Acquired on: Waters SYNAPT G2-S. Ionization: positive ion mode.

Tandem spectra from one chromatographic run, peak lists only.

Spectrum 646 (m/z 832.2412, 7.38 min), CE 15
ProductMz:
355.067; 281.050; 221.087; 266.998; 356.070; 222.082; 341.016; 355.076; 357.064; 207.031; 147.065; 415.033; 400.987; 429.088; 268.996; 267.998; 832.243; 282.044; 282.058; 431.089; 460.942; 226.043; 327.963; 299.054; 344.976; 514.912; 124.998; 504.114; 340.037; 737.888; 150.050; 157.017; 324.987; 704.501; 415.044; 666.650
Abund:
100; 96; 63; 57; 51; 45; 38; 33; 32; 28; 27; 20; 17; 16; 15; 14; 13; 11; 11; 10; 10; 9; 9; 9; 8; 8; 8; 8; 7; 7; 7; 7; 7; 7; 7; 7

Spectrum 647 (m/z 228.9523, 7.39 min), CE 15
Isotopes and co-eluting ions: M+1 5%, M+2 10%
ProductMz:
149.070; 180.087; 171.992; 120.044; 186.102; 128.026; 187.134
Abund:
100; 81; 79; 54; 38; 36; 33

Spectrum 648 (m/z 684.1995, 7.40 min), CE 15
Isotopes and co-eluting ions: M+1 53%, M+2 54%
ProductMz:
341.016; 342.016; 267.002; 221.083; 429.090; 355.070; 281.051; 147.067; 430.089; 207.031; 222.092; 359.029; 400.985; 208.036; 343.009; 147.063; 268.005; 344.016; 221.090; 554.897; 356.066; 149.044; 225.040; 282.060; 227.039; 431.086; 475.000; 282.053; 357.069; 343.021; 357.059; 401.984; 432.373; 163.047; 285.010; 684.205
Abund:
100; 53; 47; 35; 34; 26; 26; 24; 23; 23; 16; 13; 12; 12; 12; 10; 10; 10; 9; 8; 8; 8; 8; 7; 7; 7; 7; 7; 7; 7; 7; 6; 6; 6; 6; 5

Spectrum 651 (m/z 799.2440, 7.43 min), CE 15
ProductMz:
560.285; 215.168; 796.448; 504.152; 563.393; 184.832; 631.217; 160.906; 575.875; 629.433; 208.032; 623.906; 758.476; 667.430; 117.068; 159.860; 277.731; 741.144; 297.178; 411.820; 656.655; 691.065; 254.032; 468.498; 783.228; 273.206; 361.329; 400.114; 563.755; 693.251; 791.395; 389.480; 557.526; 601.394; 669.365; 334.111
Abund:
100; 41; 38; 37; 34; 32; 27; 26; 26; 24; 22; 22; 22; 21; 20; 19; 19; 19; 18; 18; 17; 17; 16; 16; 16; 16; 16; 16; 16; 15; 15; 14; 14; 14; 14; 14

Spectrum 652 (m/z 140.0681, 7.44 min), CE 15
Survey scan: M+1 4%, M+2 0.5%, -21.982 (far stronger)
ProductMz:
140.066
Abund:
100

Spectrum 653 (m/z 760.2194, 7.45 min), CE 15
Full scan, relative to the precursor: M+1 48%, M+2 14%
ProductMz:
281.049; 282.049; 283.046; 221.084; 341.020; 147.064; 355.070; 343.014; 760.209; 430.090; 207.035; 429.084; 415.029; 184.073; 327.968; 416.036; 209.030; 283.055; 417.036; 284.053; 695.791; 505.115; 760.219; 679.208; 357.067; 173.050; 342.021; 266.997; 156.045; 223.078; 269.331; 504.097; 327.960; 401.985; 300.065; 311.935
Abund:
100; 65; 38; 35; 30; 29; 29; 26; 21; 21; 17; 17; 16; 15; 14; 13; 13; 12; 12; 12; 12; 11; 10; 10; 9; 9; 9; 9; 8; 8; 8; 7; 7; 7; 7; 7

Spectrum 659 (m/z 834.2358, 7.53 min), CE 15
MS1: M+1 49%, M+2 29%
ProductMz:
281.050; 355.070; 357.065; 356.071; 282.049; 221.087; 341.019; 221.079; 222.084; 267.002; 328.965; 207.031; 225.042; 268.998; 326.965; 299.051; 327.967; 503.113; 400.978; 429.095; 223.087; 209.030; 401.991; 611.431; 392.756; 808.474; 225.063; 490.058; 565.499; 503.098; 149.043; 505.102; 356.080; 358.067; 431.078; 295.932
Abund:
100; 71; 39; 31; 29; 21; 20; 19; 17; 17; 17; 17; 10; 10; 9; 9; 8; 7; 7; 7; 7; 7; 7; 6; 6; 6; 6; 6; 6; 6; 6; 6; 6; 5; 5; 5

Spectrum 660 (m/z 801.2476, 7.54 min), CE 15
ProductMz:
259.150; 670.414; 162.903; 420.151; 253.062; 787.729; 538.769; 653.361; 631.821; 792.908; 328.839; 184.072; 335.819; 462.349; 443.000; 294.918; 767.223; 193.042; 557.864; 386.473; 447.903; 523.281; 550.869; 405.318; 751.876
Abund:
100; 76; 73; 73; 62; 62; 58; 53; 51; 47; 44; 42; 42; 42; 40; 38; 38; 36; 36; 33; 33; 33; 33; 31; 31

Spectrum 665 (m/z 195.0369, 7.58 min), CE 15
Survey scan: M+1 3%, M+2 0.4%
ProductMz:
116.967; 164.102; 105.069; 161.109; 179.132; 107.083; 149.082; 113.019
Abund:
100; 23; 22; 17; 14; 13; 11; 9

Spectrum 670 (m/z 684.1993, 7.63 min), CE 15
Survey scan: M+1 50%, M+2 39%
ProductMz:
341.017; 429.088; 355.067; 221.086; 207.033; 342.019; 267.000; 147.066; 343.015; 281.049; 430.088; 282.049; 400.984; 431.090; 324.989; 684.193; 267.995; 357.065; 342.012; 149.044; 344.016; 268.008; 431.079; 222.083; 356.073; 150.043; 185.956; 359.030; 222.092; 324.982; 358.067; 347.995; 569.408; 122.923; 225.046; 227.912
Abund:
100; 41; 41; 32; 28; 28; 27; 25; 23; 18; 15; 11; 10; 9; 9; 9; 9; 8; 8; 8; 8; 8; 8; 7; 6; 6; 6; 5; 5; 5; 4; 4; 4; 4; 4; 4

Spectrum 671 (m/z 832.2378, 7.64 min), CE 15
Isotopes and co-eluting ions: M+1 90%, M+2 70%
ProductMz:
355.069; 281.051; 282.050; 221.083; 147.066; 415.034; 267.001; 400.985; 341.015; 207.031; 356.073; 356.063; 268.001; 429.086; 266.995; 357.059; 268.999; 832.242; 342.020; 332.959; 357.076; 184.074; 429.097; 311.295; 221.090; 357.067; 613.358; 503.114; 326.963; 185.960; 201.932; 222.088; 800.582; 431.085; 495.941; 415.048
Abund:
100; 63; 31; 30; 26; 23; 16; 15; 15; 15; 12; 12; 9; 9; 9; 8; 8; 7; 7; 7; 6; 6; 6; 6; 6; 5; 5; 5; 5; 5; 4; 4; 4; 4; 4; 4

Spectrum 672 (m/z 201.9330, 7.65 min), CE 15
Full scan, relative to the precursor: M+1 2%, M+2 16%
ProductMz:
126.023; 175.107; 127.027; 120.925; 163.062; 137.117; 172.066; 175.090; 181.978; 183.090; 102.915; 150.055
Abund:
100; 79; 64; 59; 59; 54; 54; 49; 49; 46; 38; 38
